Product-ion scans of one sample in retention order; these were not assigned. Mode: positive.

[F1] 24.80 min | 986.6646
(133.0803) 11
(147.1082) 8
(247.2084) 7
(267.0969) 6
(270.0394) 16
(273.2024) 6
(291.2362) 15
(292.2315) 7
(307.2647) 8
(343.1320) 14
(359.2253) 7
(516.6631) 8
(529.3278) 9
(551.4021) 9
(568.4111) 6
(585.2630) 7
(631.3785) 7
(651.3745) 6
(675.3226) 8
(688.4170) 12
(691.2311) 7
(692.2221) 8
(720.6353) 7
(731.4333) 7
(875.3234) 6
(970.6096) 6
(971.6387) 6
(986.6589) 100

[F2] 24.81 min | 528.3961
(118.0748) 19
(126.0977) 20
(255.1302) 34
(272.1576) 94
(272.2380) 35
(273.1571) 40
(290.1677) 100
(293.2030) 20
(319.2273) 16
(337.1319) 15
(339.2839) 24
(343.1272) 18
(383.3222) 39
(384.3128) 73
(385.3104) 44
(401.3366) 20
(402.3394) 19
(463.2700) 15
(482.3732) 18
(483.3712) 40
(491.2567) 16
(500.4080) 43
(501.4119) 24
(509.3720) 40
(510.2097) 19
(510.3988) 45
(511.3905) 47
(526.4031) 18

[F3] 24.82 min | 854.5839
(121.0627) 60
(133.0847) 31
(163.1104) 26
(255.1251) 35
(271.0993) 26
(291.2329) 54
(299.0887) 30
(307.2649) 26
(309.1870) 31
(372.9795) 25
(384.1451) 25
(386.1447) 27
(394.1488) 25
(413.2212) 29
(415.2301) 32
(425.3422) 32
(448.1516) 28
(503.2896) 29
(574.2193) 35
(593.3417) 27
(600.4392) 27
(603.8226) 37
(608.2546) 27
(626.4141) 31
(643.3746) 28
(822.6098) 33
(838.5652) 63
(854.5942) 100

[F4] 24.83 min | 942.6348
(267.0655) 47
(285.1651) 45
(291.2322) 53
(311.1540) 48
(317.2003) 45
(338.1118) 63
(343.1262) 80
(345.1385) 65
(359.0748) 57
(368.0636) 60
(397.3143) 55
(405.0818) 52
(407.2178) 57
(441.2624) 71
(457.2178) 71
(469.1522) 100
(482.2743) 56
(531.1748) 60
(551.3890) 45
(620.6369) 60
(621.3434) 48
(625.5161) 47
(632.4757) 48
(633.2088) 56
(647.3516) 72
(765.7924) 47
(810.6280) 60
(891.5036) 52

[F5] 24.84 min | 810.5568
(119.0828) 4
(133.0820) 7
(273.7116) 6
(292.2344) 7
(310.7279) 4
(313.2651) 8
(334.0980) 4
(345.1081) 4
(359.1089) 4
(360.1255) 4
(371.2437) 4
(378.1462) 4
(387.2899) 4
(388.7768) 4
(403.1579) 5
(423.3152) 7
(440.2395) 5
(441.3098) 4
(470.7595) 4
(522.1868) 4
(577.2537) 4
(667.3620) 5
(733.5598) 7
(793.5425) 16
(794.5358) 23
(795.5498) 5
(797.5910) 4
(810.5570) 100

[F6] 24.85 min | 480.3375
(93.0605) 27
(105.0660) 30
(121.0651) 46
(122.0659) 16
(131.0655) 18
(133.0875) 38
(147.0839) 22
(247.2030) 17
(259.0371) 16
(276.1605) 16
(291.2299) 100
(292.2371) 24
(299.1694) 18
(342.2207) 21
(343.1223) 80
(344.1333) 23
(345.1339) 24
(353.2062) 18
(397.2565) 17
(411.3434) 20
(414.1187) 19
(430.1104) 19
(432.1424) 23
(445.3163) 25
(451.2330) 24
(461.2850) 19
(463.2147) 20
(477.2888) 18

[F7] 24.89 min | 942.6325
(121.0543) 48
(270.1218) 52
(291.2130) 46
(292.2323) 73
(301.1456) 53
(334.1049) 72
(335.2694) 63
(343.1486) 65
(352.1110) 46
(364.2913) 62
(384.1558) 98
(446.0833) 58
(475.2578) 47
(477.2599) 60
(533.1212) 52
(590.2523) 44
(626.3303) 84
(647.4503) 46
(648.4010) 46
(660.0592) 52
(698.3900) 44
(801.4425) 46
(809.6025) 47
(826.4694) 48
(922.3762) 54
(926.6154) 72
(927.6236) 100
(928.6168) 46

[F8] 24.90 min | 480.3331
(89.0629) 16
(91.0500) 19
(103.0449) 30
(105.0643) 14
(111.0373) 11
(121.0624) 90
(131.0704) 23
(133.0866) 40
(211.1297) 15
(247.1921) 20
(273.2262) 21
(283.1742) 22
(291.2332) 100
(292.2325) 25
(299.1794) 13
(301.1443) 21
(309.1895) 19
(327.2153) 22
(335.2556) 32
(343.1328) 51
(407.2598) 14
(417.1137) 11
(433.1316) 14
(433.2491) 12
(451.2238) 29
(460.3072) 12
(464.2882) 11
(473.2574) 13

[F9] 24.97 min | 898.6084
(105.0719) 19
(133.0777) 26
(214.2537) 19
(280.1501) 17
(335.2386) 18
(343.1283) 100
(344.1299) 32
(359.1039) 17
(379.2796) 26
(400.2584) 19
(402.3051) 17
(411.3657) 20
(420.3347) 21
(423.4059) 19
(486.2658) 21
(545.6855) 17
(556.3935) 22
(603.1130) 18
(616.3160) 19
(622.2784) 27
(623.2820) 22
(624.2568) 18
(738.6480) 18
(739.6830) 21
(819.9431) 20
(848.5668) 21
(882.5563) 40
(883.5669) 65

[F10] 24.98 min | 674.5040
(133.0877) 2
(272.2479) 1
(287.2578) 8
(288.2605) 2
(291.2321) 1
(301.1318) 1
(309.1870) 3
(321.1419) 2
(331.2796) 1
(353.2148) 5
(359.1264) 2
(393.3042) 3
(397.2423) 3
(416.2456) 1
(441.2622) 2
(459.2728) 3
(485.3021) 2
(499.3005) 1
(503.3008) 7
(504.3015) 2
(505.3021) 1
(539.3788) 1
(569.4390) 2
(657.4778) 40
(658.4764) 18
(659.4968) 7
(661.4518) 8
(674.5028) 100

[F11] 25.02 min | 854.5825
(100.0338) 8
(109.0538) 8
(121.0589) 21
(133.0821) 13
(134.0825) 11
(136.0825) 7
(270.0274) 7
(291.2310) 36
(293.2412) 8
(317.2981) 10
(318.2704) 8
(323.2486) 13
(343.1237) 10
(355.2583) 8
(366.1814) 9
(404.1245) 8
(440.9307) 8
(479.3766) 10
(497.3127) 9
(584.6903) 10
(627.1501) 9
(643.4243) 9
(729.5035) 9
(837.5430) 11
(838.5598) 100
(839.5549) 53
(840.5602) 17
(854.5803) 99

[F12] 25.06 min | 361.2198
(105.0383) 61
(111.0022) 15
(111.1137) 19
(120.0834) 61
(129.0077) 89
(131.0820) 48
(135.0948) 74
(138.9979) 100
(284.1907) 63
(300.1255) 11
(300.2332) 73
(301.1308) 73
(301.2431) 68
(305.1376) 58
(324.3011) 40
(327.2354) 55
(341.2680) 40
(343.2069) 60
(345.3393) 48
(359.2109) 77

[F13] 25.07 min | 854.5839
(93.0628) 9
(121.0624) 8
(123.1116) 7
(133.0803) 23
(149.0876) 8
(289.2075) 9
(291.2385) 22
(292.2361) 18
(297.1681) 5
(309.1991) 6
(317.2381) 7
(324.1865) 8
(327.2028) 5
(335.2986) 6
(336.2510) 6
(337.2578) 6
(341.2811) 5
(442.2588) 5
(506.5429) 7
(565.5803) 6
(703.7748) 6
(837.5731) 12
(838.5627) 84
(839.5721) 41
(840.2009) 5
(840.5559) 9
(850.9742) 8
(854.5750) 100

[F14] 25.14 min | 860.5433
(119.0914) 55
(155.1097) 59
(279.1415) 81
(296.1015) 69
(316.1412) 76
(324.0971) 60
(341.3855) 67
(349.0176) 52
(356.3038) 59
(367.0191) 79
(384.1465) 52
(415.2379) 62
(442.3291) 72
(461.2495) 88
(471.7630) 74
(532.2921) 57
(553.0804) 84
(564.7476) 100
(566.8145) 74
(615.3189) 62
(641.2437) 66
(685.4163) 72
(705.9850) 57
(727.4517) 55
(750.5081) 53
(799.2788) 67
(846.4158) 67
(860.5466) 53

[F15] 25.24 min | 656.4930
(57.0209) 4
(105.0672) 5
(115.0827) 6
(138.0608) 3
(291.2316) 4
(301.1287) 4
(312.1322) 5
(313.1673) 4
(316.1246) 7
(319.2278) 4
(321.1537) 9
(331.2559) 4
(337.1171) 4
(343.1306) 32
(344.1436) 8
(352.2238) 4
(355.3157) 4
(356.0943) 8
(359.1027) 4
(362.1801) 4
(384.2417) 3
(464.1667) 9
(598.5268) 4
(619.3902) 4
(639.4724) 34
(640.4753) 21
(641.4456) 6
(656.4934) 100

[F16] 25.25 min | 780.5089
(103.0427) 18
(109.1104) 3
(117.1160) 3
(119.0437) 4
(121.0583) 3
(135.0900) 3
(270.7013) 3
(279.1477) 4
(291.2380) 11
(294.1346) 4
(301.1291) 3
(309.2417) 3
(317.2618) 3
(353.3099) 3
(407.2749) 3
(411.2240) 5
(423.3133) 5
(494.1064) 3
(506.1070) 5
(515.2440) 3
(647.3044) 3
(681.2714) 3
(730.3369) 4
(748.3516) 7
(763.4727) 7
(764.4701) 6
(766.5336) 3
(780.5122) 100

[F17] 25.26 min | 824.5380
(103.0404) 49
(109.1315) 20
(168.9713) 14
(286.0853) 13
(296.0192) 13
(302.1348) 17
(317.2502) 13
(339.1323) 16
(343.1272) 15
(390.1231) 15
(394.0897) 19
(407.2584) 15
(430.2554) 17
(433.7799) 15
(453.2176) 17
(467.2805) 18
(493.1110) 14
(529.3494) 22
(546.2808) 14
(555.2348) 14
(688.4437) 17
(710.4241) 18
(711.4053) 32
(712.4230) 24
(807.5201) 15
(808.5052) 16
(821.4551) 14
(824.5378) 100

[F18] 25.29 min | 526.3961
(95.0815) 13
(103.0451) 11
(109.1237) 17
(117.1055) 12
(118.0816) 18
(121.0602) 12
(130.0393) 43
(133.0836) 17
(168.0919) 12
(227.2075) 14
(254.1344) 13
(291.2265) 25
(315.2451) 15
(319.2348) 17
(327.2003) 29
(329.2092) 12
(340.2966) 12
(351.1185) 11
(355.2643) 100
(356.2648) 52
(359.2717) 23
(373.2761) 18
(392.1199) 13
(411.0359) 11
(509.3754) 57
(510.3757) 15
(511.3755) 13
(523.2930) 14

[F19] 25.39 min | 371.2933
(96.0409) 5
(105.0661) 18
(106.0780) 9
(107.0880) 14
(115.0811) 7
(121.0984) 6
(131.0879) 8
(142.0904) 6
(142.1595) 8
(269.1868) 7
(275.1979) 6
(284.1995) 6
(308.2366) 7
(311.1171) 8
(317.2757) 6
(319.2339) 9
(321.2451) 14
(322.2538) 6
(324.3261) 16
(325.3102) 6
(327.3387) 7
(335.2881) 14
(338.1842) 7
(339.2697) 14
(355.2579) 16
(368.4228) 6
(369.3705) 23
(371.2899) 100

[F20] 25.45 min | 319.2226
(91.0482) 96
(93.0605) 36
(97.0978) 17
(111.0129) 100
(125.0854) 77
(255.0748) 55
(258.1150) 49
(275.1599) 96
(283.1846) 40
(293.2448) 70
(299.1970) 66
(301.1679) 58
(305.2535) 70
(317.0458) 21
(317.2260) 64

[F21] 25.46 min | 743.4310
(96.0375) 2
(120.0402) 2
(123.0760) 2
(131.1039) 2
(141.0837) 2
(152.0680) 2
(296.1880) 2
(302.1545) 2
(319.2196) 3
(338.1272) 2
(340.1985) 2
(341.2241) 3
(343.1237) 4
(344.1364) 3
(346.2622) 2
(377.2558) 2
(408.0507) 2
(419.3348) 2
(423.3109) 4
(429.2760) 3
(430.3010) 2
(451.2849) 2
(480.3786) 2
(534.8620) 2
(724.6806) 2
(741.4437) 9
(741.6876) 2
(743.4354) 100

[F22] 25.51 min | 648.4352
(103.0352) 31
(105.0696) 3
(121.0722) 3
(130.0350) 4
(154.0919) 3
(279.1351) 2
(285.1590) 3
(291.2356) 6
(297.1594) 3
(315.1738) 3
(323.1714) 4
(335.2517) 5
(353.2099) 2
(367.1854) 4
(369.2426) 2
(379.3176) 2
(403.2197) 3
(423.3080) 3
(455.3360) 3
(459.2691) 2
(505.2619) 9
(527.3760) 2
(631.4046) 17
(632.4037) 4
(633.4047) 3
(645.4788) 2
(646.3469) 4
(648.4323) 100

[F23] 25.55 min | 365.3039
(105.0607) 24
(106.0804) 38
(107.0689) 48
(110.0562) 24
(113.1161) 36
(115.0786) 42
(119.0778) 31
(133.0845) 47
(248.9343) 16
(250.2027) 15
(271.2512) 35
(277.2092) 100
(295.2159) 43
(296.2193) 18
(307.1165) 31
(307.2777) 20
(307.3564) 32
(317.2451) 22
(319.1324) 27
(320.7176) 18
(321.2294) 29
(331.2845) 26
(346.3056) 59
(347.3008) 28
(348.3083) 44
(349.2865) 55
(363.2477) 55
(363.4327) 20

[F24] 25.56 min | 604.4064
(103.0359) 55
(107.0721) 6
(121.0675) 7
(135.0819) 4
(149.1247) 6
(273.2172) 4
(279.1435) 7
(291.2253) 25
(301.1389) 9
(321.1497) 7
(323.1676) 7
(329.1923) 17
(335.2532) 15
(342.1780) 5
(359.2134) 6
(379.2158) 5
(395.2205) 5
(397.2390) 6
(415.2309) 6
(461.2353) 41
(462.2327) 12
(477.1553) 4
(529.3582) 9
(541.3755) 4
(587.3669) 32
(587.5265) 4
(588.3793) 7
(604.4053) 100

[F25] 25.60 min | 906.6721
(137.1489) 71
(311.1248) 68
(339.1169) 53
(349.2533) 42
(351.2966) 46
(360.0161) 48
(396.1544) 42
(402.2966) 48
(415.2572) 46
(423.3163) 62
(424.2816) 44
(437.2765) 70
(451.1667) 57
(454.1300) 52
(457.2570) 54
(461.3439) 57
(465.3713) 52
(508.2558) 44
(510.4807) 56
(511.0623) 42
(535.3583) 53
(536.3330) 100
(605.4693) 51
(651.5016) 48
(663.3618) 51
(665.2674) 48
(796.9417) 58
(891.6874) 56

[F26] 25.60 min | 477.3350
(95.0841) 15
(99.0445) 16
(103.0499) 14
(105.0663) 100
(106.0828) 19
(113.0478) 27
(118.0728) 15
(131.0839) 12
(278.0494) 13
(281.9647) 14
(283.0303) 12
(299.1945) 13
(328.2472) 13
(331.2535) 22
(337.2353) 14
(343.1316) 75
(344.1351) 19
(345.2396) 12
(357.1529) 15
(385.3144) 18
(412.8624) 13
(423.3272) 12
(436.2547) 16
(440.3114) 13
(459.3294) 87
(460.3364) 13
(468.4838) 12
(475.3350) 14

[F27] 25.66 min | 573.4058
(109.0969) 28
(110.0554) 37
(133.0808) 48
(263.1390) 33
(265.1736) 37
(271.9535) 22
(291.2224) 49
(292.2302) 33
(294.2085) 26
(299.2552) 23
(301.1475) 47
(301.2675) 24
(309.1795) 37
(314.2503) 21
(327.1971) 100
(353.2096) 70
(354.2152) 28
(384.3245) 24
(447.2437) 23
(485.2739) 23
(487.3080) 23
(521.3837) 29
(528.4062) 46
(540.3856) 34
(547.3394) 36
(554.4333) 22
(564.3576) 33
(570.4934) 38

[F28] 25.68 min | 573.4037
(97.1006) 29
(130.0399) 86
(254.1394) 27
(257.2489) 64
(269.0963) 27
(274.1741) 36
(283.1633) 32
(291.2449) 100
(297.2594) 34
(299.1530) 32
(327.1906) 34
(328.2226) 36
(343.1349) 29
(353.2124) 45
(355.2379) 29
(359.2248) 30
(397.2385) 37
(407.3315) 28
(423.3108) 40
(429.2398) 27
(441.2847) 71
(452.1653) 34
(472.4017) 27
(510.3779) 29
(530.4658) 33
(539.4010) 38
(570.3893) 43
(570.5352) 49

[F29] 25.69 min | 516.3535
(91.0506) 5
(103.0398) 37
(104.0592) 8
(105.0679) 26
(107.0989) 7
(117.0917) 7
(119.0801) 7
(121.0552) 8
(131.0702) 11
(270.0684) 6
(291.2280) 66
(292.2329) 13
(309.1688) 5
(315.1773) 5
(325.2379) 7
(327.1743) 7
(351.1923) 5
(373.1861) 100
(374.1872) 27
(385.3526) 6
(427.2608) 5
(460.3257) 6
(461.2334) 6
(479.2927) 5
(496.3857) 7
(499.3382) 7
(500.3364) 5
(516.3561) 22

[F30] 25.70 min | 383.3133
(92.0526) 9
(95.0783) 8
(97.0648) 10
(103.0601) 9
(107.0919) 12
(108.0780) 10
(119.0774) 18
(237.7901) 13
(261.2184) 9
(277.2179) 30
(279.0897) 9
(295.2220) 46
(296.2337) 15
(311.0281) 12
(321.2976) 11
(324.3382) 10
(326.1704) 11
(338.2883) 23
(340.2553) 9
(340.3432) 9
(342.2902) 8
(343.1308) 100
(344.0534) 10
(345.1276) 8
(347.2508) 16
(349.2795) 24
(365.2948) 9
(366.3044) 26

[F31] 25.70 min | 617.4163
(105.0659) 10
(109.0974) 16
(255.1392) 10
(270.0317) 11
(291.2283) 25
(292.2372) 12
(315.2299) 11
(316.1864) 16
(319.2523) 10
(321.1505) 100
(322.1623) 22
(323.1730) 10
(335.2556) 19
(338.1013) 12
(343.1247) 19
(344.1458) 19
(362.1772) 19
(380.2365) 10
(444.2637) 10
(453.1962) 10
(485.0069) 11
(505.2460) 13
(523.4080) 10
(524.4210) 12
(540.4520) 25
(585.4085) 14
(614.5251) 17
(615.4855) 12

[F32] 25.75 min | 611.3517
(107.0817) 2
(110.0903) 2
(112.0454) 2
(177.1104) 2
(249.1611) 2
(278.1180) 2
(291.1575) 2
(293.1749) 3
(305.1904) 2
(311.1233) 2
(313.2206) 2
(331.2213) 2
(343.1308) 5
(355.2556) 3
(357.2555) 2
(369.2652) 2
(379.2088) 2
(396.1821) 2
(416.2688) 2
(431.3493) 4
(479.2348) 2
(512.3251) 2
(544.3274) 2
(575.4238) 2
(591.4084) 3
(595.4625) 3
(609.3569) 4
(611.3532) 100

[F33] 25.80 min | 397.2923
(98.0862) 70
(100.0707) 100
(105.0723) 48
(199.0676) 56
(272.1755) 70
(273.2464) 52
(277.2209) 50
(288.9814) 50
(291.1958) 58
(292.2059) 56
(293.1924) 47
(296.3155) 32
(303.8167) 59
(305.3145) 56
(326.1381) 33
(327.2967) 47
(332.2253) 61
(336.2418) 48
(339.1217) 42
(340.9884) 52
(345.2685) 36
(351.0894) 48
(352.2874) 62
(353.2155) 45
(356.1400) 55
(369.3563) 35
(375.1697) 50
(395.2534) 82

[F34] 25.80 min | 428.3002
(103.0416) 100
(104.0566) 26
(105.0611) 38
(106.0686) 27
(120.0541) 26
(269.0896) 34
(274.1931) 26
(285.1413) 65
(296.0828) 28
(296.7691) 19
(301.1396) 25
(308.1513) 20
(309.2662) 27
(311.3079) 19
(324.3258) 47
(329.2397) 22
(344.1301) 36
(355.2678) 52
(356.2569) 25
(361.2529) 20
(375.2919) 32
(379.3414) 22
(394.4044) 26
(408.2859) 19
(410.2187) 30
(414.2994) 26
(426.3562) 37
(426.4750) 52

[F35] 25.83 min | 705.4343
(95.0856) 4
(105.0679) 36
(106.0675) 2
(109.1031) 3
(329.1805) 3
(477.2751) 3
(563.4967) 3
(565.5144) 100
(566.5163) 30
(567.5170) 7
(609.3316) 2
(702.5422) 4
(703.5341) 5

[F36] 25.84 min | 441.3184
(95.0446) 15
(133.0896) 23
(135.0739) 17
(144.0406) 18
(145.1030) 18
(237.1786) 15
(269.2267) 14
(287.2231) 18
(292.0876) 26
(308.2673) 15
(311.1172) 18
(319.1011) 25
(320.0959) 19
(324.0807) 26
(335.2412) 20
(347.0865) 21
(369.2561) 15
(370.3396) 15
(380.1853) 24
(396.1120) 15
(397.1393) 100
(398.1444) 34
(411.1911) 17
(415.2322) 16
(423.0765) 18
(425.1311) 79
(426.1234) 15
(439.2705) 41

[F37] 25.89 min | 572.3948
(93.0635) 4
(95.0427) 4
(95.0833) 4
(109.0897) 7
(133.1032) 6
(142.0977) 4
(149.0183) 4
(268.1828) 4
(270.0294) 4
(272.1003) 4
(274.1793) 4
(291.2341) 11
(297.2284) 4
(313.1820) 5
(335.2510) 5
(337.2401) 4
(355.2648) 100
(356.2626) 40
(357.2722) 6
(373.2756) 18
(411.3544) 4
(447.2464) 6
(553.4359) 8
(569.3099) 9
(569.4592) 6
(570.3784) 4
(570.5210) 16
(572.3956) 29

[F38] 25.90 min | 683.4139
(103.0482) 3
(105.0677) 100
(106.0704) 12
(121.0624) 2
(133.0837) 3
(343.1209) 3
(359.1093) 2
(371.1864) 2
(386.1485) 2
(477.2757) 6
(478.2706) 2
(521.2966) 2
(530.3149) 2
(570.8458) 3
(589.4133) 13
(663.4601) 5
(664.4367) 2
(680.4787) 6
(681.4880) 8

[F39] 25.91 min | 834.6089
(109.0988) 25
(273.1195) 28
(284.1801) 22
(288.1259) 22
(294.0513) 22
(314.1563) 26
(329.2576) 33
(334.3084) 22
(343.1169) 29
(354.2007) 25
(364.1313) 28
(397.2577) 30
(399.2702) 26
(404.3363) 24
(406.1562) 24
(446.1917) 32
(447.2614) 28
(467.2066) 23
(483.2609) 26
(495.0945) 22
(499.3446) 28
(548.2242) 24
(555.3322) 24
(633.4545) 28
(724.1025) 25
(818.5164) 33
(826.2150) 30
(834.6037) 100

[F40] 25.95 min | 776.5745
(135.0815) 9
(256.1669) 7
(282.3207) 8
(285.1911) 8
(310.2408) 9
(323.2506) 9
(339.1273) 9
(343.1134) 13
(348.2707) 9
(357.2349) 8
(362.1302) 9
(363.1498) 8
(377.2119) 8
(388.1497) 9
(410.2279) 8
(411.2888) 8
(423.3128) 21
(424.3468) 9
(468.2805) 13
(479.0803) 8
(492.3009) 8
(495.8950) 8
(527.2286) 9
(591.3649) 22
(613.4656) 10
(758.5756) 25
(759.5518) 13
(776.5698) 100

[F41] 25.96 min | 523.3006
(91.0489) 2
(111.0409) 2
(130.0364) 4
(139.0741) 2
(166.0469) 2
(249.0550) 1
(270.0767) 6
(271.0750) 2
(275.1714) 2
(285.2384) 2
(288.0764) 3
(289.0917) 3
(311.1017) 2
(331.1371) 3
(341.2142) 1
(343.1317) 3
(355.3047) 3
(360.0998) 2
(388.1290) 2
(395.1292) 4
(486.4459) 2
(507.3730) 2
(520.4590) 2
(521.1818) 5
(521.2890) 4
(521.3981) 3
(521.7183) 2
(523.2978) 100

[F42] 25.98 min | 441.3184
(105.0719) 42
(107.0760) 53
(109.0278) 26
(121.0641) 69
(122.1044) 24
(125.0568) 23
(129.0627) 27
(133.0876) 56
(135.0851) 27
(174.0825) 27
(209.0694) 30
(292.2306) 37
(296.1828) 25
(309.1239) 32
(315.1805) 100
(348.2438) 27
(355.2696) 30
(365.2568) 35
(379.1332) 25
(404.2138) 27
(406.1517) 26
(407.1226) 26
(407.3036) 26
(409.2004) 23
(421.2636) 22
(423.3768) 23
(439.3026) 34
(439.4645) 30

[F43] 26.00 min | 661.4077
(103.0513) 5
(105.0674) 100
(106.0713) 13
(109.0998) 3
(131.0792) 2
(307.2628) 3
(321.1606) 2
(327.1717) 4
(329.1917) 3
(343.1295) 10
(344.1322) 6
(375.2594) 2
(567.4408) 3
(584.4598) 3
(659.5008) 6

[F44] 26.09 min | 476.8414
(105.0526) 14
(124.0671) 15
(128.0385) 20
(138.0479) 18
(141.1070) 16
(268.1671) 17
(270.0286) 16
(283.1553) 16
(296.1504) 15
(301.2125) 14
(306.2295) 15
(319.2765) 15
(331.2171) 16
(343.1307) 100
(353.2400) 18
(384.1391) 15
(394.0851) 18
(399.3000) 15
(406.3239) 14
(412.1249) 27
(419.2412) 15
(423.3491) 14
(427.2134) 19
(441.1956) 15
(442.3253) 14
(443.2951) 16
(446.2378) 17
(475.1329) 17

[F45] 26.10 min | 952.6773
(91.0619) 68
(117.0849) 48
(260.1590) 70
(266.1017) 58
(296.1288) 45
(304.1132) 55
(307.2630) 52
(327.2129) 59
(356.2330) 68
(372.0950) 55
(390.0857) 50
(423.3161) 47
(427.1723) 55
(448.2571) 82
(454.0448) 73
(490.2762) 47
(507.1794) 47
(529.3127) 48
(629.1954) 59
(639.4282) 73
(651.1984) 50
(657.2966) 56
(706.5103) 47
(721.4099) 50
(788.6337) 70
(908.7001) 52
(936.6480) 100
(940.5603) 48

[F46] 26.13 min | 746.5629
(130.0374) 3
(309.1964) 3
(315.2782) 3
(335.7874) 3
(343.1415) 3
(349.2389) 4
(350.0450) 3
(353.2355) 4
(358.2596) 3
(369.2395) 3
(375.2393) 9
(376.2449) 4
(397.2474) 4
(401.2692) 4
(420.1520) 3
(423.3117) 6
(424.3043) 3
(441.0769) 3
(447.2671) 3
(493.1529) 3
(509.4085) 3
(729.5367) 22
(730.5106) 7
(730.7080) 3
(731.5422) 4
(743.4417) 5
(744.5225) 6
(746.5664) 100

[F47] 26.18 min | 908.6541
(93.0588) 70
(105.0665) 53
(272.0350) 64
(305.9978) 61
(306.9838) 53
(335.2699) 69
(373.2647) 53
(384.0318) 63
(409.2820) 54
(410.1762) 69
(412.0050) 61
(423.3045) 80
(443.2490) 53
(511.3329) 100
(528.2170) 51
(602.2451) 56
(605.5089) 51
(617.3886) 61
(630.1403) 49
(659.5460) 54
(728.9130) 73
(778.6036) 63
(839.1606) 56
(892.3367) 49
(892.6014) 80
(893.5077) 57
(893.6372) 63
(894.6464) 81

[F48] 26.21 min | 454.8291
(91.0481) 13
(105.0695) 6
(117.0648) 7
(121.0614) 21
(125.0891) 6
(126.0336) 6
(128.0555) 7
(131.0860) 6
(133.0859) 6
(139.0874) 7
(253.0877) 6
(280.3485) 6
(291.2309) 22
(301.1960) 6
(309.2336) 11
(311.1002) 6
(315.1744) 100
(315.2934) 10
(317.2400) 14
(331.2232) 6
(338.1201) 6
(341.2780) 8
(343.1214) 14
(372.0196) 7
(435.2958) 9
(437.3272) 13
(441.3216) 29
(453.3251) 11

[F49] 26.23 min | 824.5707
(116.0727) 7
(133.0793) 9
(253.7679) 6
(262.2167) 10
(278.1563) 10
(286.1123) 7
(295.0132) 7
(303.3018) 11
(306.2585) 8
(308.2664) 8
(331.2039) 8
(357.2174) 8
(377.2650) 14
(423.3090) 31
(424.3081) 11
(425.3094) 8
(425.9481) 7
(427.2533) 8
(432.2862) 6
(437.4000) 8
(497.2324) 7
(579.5029) 6
(589.3173) 7
(691.3542) 14
(807.5431) 16
(808.5749) 9
(810.4045) 7
(824.5671) 100

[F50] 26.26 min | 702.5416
(93.0689) 3
(96.0415) 4
(97.0988) 2
(109.0968) 2
(133.0868) 3
(184.0663) 4
(270.0502) 3
(271.2621) 2
(296.2960) 2
(309.2118) 3
(313.2656) 4
(315.1794) 2
(315.2908) 3
(327.2117) 2
(343.2282) 3
(371.2282) 2
(374.1160) 2
(397.2556) 2
(468.3023) 2
(503.3025) 5
(504.3109) 5
(563.4990) 7
(565.5155) 88
(566.5326) 6
(685.5087) 33
(686.5161) 13
(700.4870) 5
(702.5323) 100

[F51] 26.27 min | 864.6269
(130.0460) 22
(133.0842) 76
(134.0883) 39
(270.0270) 23
(284.1630) 23
(301.2704) 57
(304.1210) 21
(315.1588) 21
(327.2040) 22
(339.2494) 26
(341.2969) 21
(346.2946) 25
(361.3266) 20
(385.2762) 28
(386.2812) 19
(389.3095) 20
(404.2274) 19
(424.3123) 22
(429.2753) 24
(477.3665) 26
(541.4927) 20
(619.3867) 22
(698.5156) 20
(815.4986) 24
(848.5965) 100
(849.6135) 53
(851.5551) 23
(860.7579) 23

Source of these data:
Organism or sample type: Bacillus subtilis
MS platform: micrOTOF-Q II
Insecticidal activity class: A
Material: bacterial culture extract
Medium: A1 liquid medium
Method: C18 reverse phase, ESI positive, micrOTOF-Q II
Extract: ethyl acetate
Dataset: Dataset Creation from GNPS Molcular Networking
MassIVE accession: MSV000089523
